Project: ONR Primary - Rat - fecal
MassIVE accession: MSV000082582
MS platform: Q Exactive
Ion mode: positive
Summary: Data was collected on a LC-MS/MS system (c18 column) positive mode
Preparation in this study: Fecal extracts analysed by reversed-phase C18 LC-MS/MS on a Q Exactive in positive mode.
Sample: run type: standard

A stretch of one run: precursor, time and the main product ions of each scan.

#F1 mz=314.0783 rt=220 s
Product m/z	Intensity
314.080	32
247.109	6
246.106	6
245.104	18
230.079	3
220.018	12
173.058	5
159.011	9
158.082	11
158.007	68
157.081	20
157.015	9
156.077	100
156.012	11
155.069	7
154.061	5
127.050	3
110.060	2
110.050	3
109.048	11
108.044	55
96.045	3
92.049	7
68.050	9
65.039	2

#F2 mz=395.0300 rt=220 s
Product m/z	Intensity
385.049	100
370.025	9
368.040	5
367.039	92
355.046	36
76.896	4

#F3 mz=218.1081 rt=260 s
Product m/z	Intensity
218.109	100
204.089	1
203.086	26
202.077	3
82.945	1

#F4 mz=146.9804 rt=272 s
Product m/z	Intensity
146.981	3
124.015	30
123.964	100
122.970	2
121.966	2
105.954	7
64.928	19

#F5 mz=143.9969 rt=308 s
Product m/z	Intensity
122.019	15
121.966	96
120.024	7
103.956	8
102.971	8
88.023	50
84.960	52
79.018	100
70.013	18
62.930	12
60.958	6
56.965	9

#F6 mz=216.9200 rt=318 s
Product m/z	Intensity
210.877	7
98.984	7
96.883	6
90.977	32
84.075	6
83.933	6
80.948	100

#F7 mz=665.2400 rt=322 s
Product m/z	Intensity
352.116	24
352.095	24
337.125	8
336.121	100
224.784	2

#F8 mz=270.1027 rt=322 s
Product m/z	Intensity
270.103	100
241.105	4
214.113	8
213.110	43
212.107	8
186.119	2
185.115	17
184.112	5

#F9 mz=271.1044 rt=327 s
Product m/z	Intensity
271.105	100
214.114	29
213.110	11
165.000	6
96.046	5
82.963	5

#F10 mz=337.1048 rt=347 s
Product m/z	Intensity
337.103	100
324.913	2
241.234	2
111.941	1
80.948	2
64.978	2
59.048	1

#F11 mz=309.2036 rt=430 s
Product m/z	Intensity
309.204	100
271.818	5
105.866	4
90.977	27

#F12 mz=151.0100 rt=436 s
Product m/z	Intensity
148.813	15
128.020	15
113.964	23
97.010	24
88.004	100
87.004	25
65.889	12
60.042	11

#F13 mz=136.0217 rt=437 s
Product m/z	Intensity
136.112	12
136.087	7
136.062	24
136.022	100

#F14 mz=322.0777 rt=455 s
Product m/z	Intensity
300.063	6
299.062	100
283.032	14
281.052	11
214.942	3
167.888	2
64.978	2

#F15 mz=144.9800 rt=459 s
Product m/z	Intensity
144.982	5
121.966	100
103.956	11
62.930	20

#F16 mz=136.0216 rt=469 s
Product m/z	Intensity
136.022	100
109.077	4
94.065	4
81.903	3
70.942	3
53.998	4

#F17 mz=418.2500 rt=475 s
Product m/z	Intensity
418.249	83
404.231	11
403.225	100
389.221	7
145.118	6
130.963	7
64.978	7
56.003	6

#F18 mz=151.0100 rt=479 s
Product m/z	Intensity
133.975	9
115.964	23
113.964	13
97.010	61
95.085	6
88.004	100
87.004	78

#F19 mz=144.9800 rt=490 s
Product m/z	Intensity
144.982	5
121.966	100
103.956	11
62.930	17

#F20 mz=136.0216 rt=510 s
Product m/z	Intensity
136.022	100
121.089	4
119.061	4
109.076	5
107.085	6
95.061	5
83.033	3
53.998	3

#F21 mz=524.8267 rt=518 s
Product m/z	Intensity
320.865	22
289.483	7
286.629	6
252.877	65
184.889	100
89.232	5
86.458	6
60.257	5
57.206	5
51.200	5

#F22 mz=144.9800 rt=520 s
Product m/z	Intensity
144.982	5
121.966	100
103.956	12
62.930	20

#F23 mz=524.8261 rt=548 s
Product m/z	Intensity
501.404	9
320.864	18
252.877	63
196.933	8
190.841	7
184.889	100
105.855	6
82.911	7

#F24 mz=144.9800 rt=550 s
Product m/z	Intensity
144.982	5
121.966	100
103.956	11
62.930	19

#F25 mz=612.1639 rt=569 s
Product m/z	Intensity
413.714	8
355.072	37
300.064	8
299.061	100
285.010	13
281.053	11
225.044	37
223.064	46
73.047	7

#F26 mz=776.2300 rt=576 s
Product m/z	Intensity
429.088	14
415.039	3
373.082	7
371.102	25
360.029	4
359.029	48
356.072	16
355.070	86
342.997	3
341.017	3
303.020	7
300.061	9
299.094	3
299.062	82
297.082	4
286.011	3
285.010	62
283.031	3
281.051	14
268.978	9
239.095	4
227.022	3
225.043	25
223.064	34
167.056	36
149.045	14
91.057	100
73.047	48

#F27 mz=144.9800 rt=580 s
Product m/z	Intensity
144.982	6
121.966	100
103.956	12
62.929	19

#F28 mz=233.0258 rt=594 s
Product m/z	Intensity
147.014	28
105.004	9
104.008	100
94.998	6
87.977	68
62.891	6

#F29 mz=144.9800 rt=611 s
Product m/z	Intensity
144.982	6
121.966	100
103.956	12
62.930	20

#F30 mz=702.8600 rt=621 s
Product m/z	Intensity
362.923	13
294.939	4
258.725	4
226.952	100
219.247	4
158.964	61
116.896	4
90.977	51

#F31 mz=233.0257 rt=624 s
Product m/z	Intensity
152.883	7
147.014	23
109.927	7
105.004	8
104.008	100
101.076	5
94.904	7
87.977	51

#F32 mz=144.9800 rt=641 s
Product m/z	Intensity
144.982	6
121.966	100
103.956	12
62.929	19

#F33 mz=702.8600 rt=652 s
Product m/z	Intensity
414.283	5
226.952	100
158.964	65
90.977	59
80.984	4

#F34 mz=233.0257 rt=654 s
Product m/z	Intensity
147.015	24
105.004	7
104.008	100
87.977	57
79.070	4

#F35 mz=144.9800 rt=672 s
Product m/z	Intensity
144.982	6
121.966	100
103.956	12
62.930	18

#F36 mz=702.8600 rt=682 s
Product m/z	Intensity
554.269	8
460.414	7
362.924	9
294.943	7
286.120	7
272.231	8
238.916	7
226.952	100
158.964	88
90.977	91

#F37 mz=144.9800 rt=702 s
Product m/z	Intensity
144.982	6
121.966	100
103.956	12
62.929	18

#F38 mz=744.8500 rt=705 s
Product m/z	Intensity
502.138	2
449.953	2
436.822	3
404.917	4
402.305	2
394.247	3
336.927	29
285.263	2
226.952	3
200.952	100
158.965	4
90.977	4
64.978	67

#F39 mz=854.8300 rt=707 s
Product m/z	Intensity
758.528	5
446.904	7
379.336	4
378.916	20
316.764	4
310.927	50
242.941	19
226.952	5
200.952	46
174.953	100
158.965	4
109.968	4
106.966	4
100.932	4
90.977	16
64.978	31

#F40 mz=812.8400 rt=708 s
Product m/z	Intensity
679.768	2
404.913	6
336.927	25
226.952	9
200.952	100
158.964	7
90.977	14
64.978	56

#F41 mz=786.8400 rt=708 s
Product m/z	Intensity
649.694	11
627.988	8
555.555	7
532.514	8
446.901	8
391.955	8
391.897	8
378.916	37
310.927	43
278.261	7
242.939	16
226.951	9
200.952	32
174.953	100
169.140	7
158.963	9
113.058	7
90.977	9
64.978	31
51.958	5

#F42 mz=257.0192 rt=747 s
Product m/z	Intensity
189.033	12
111.089	100
108.044	6
84.960	14
60.001	5
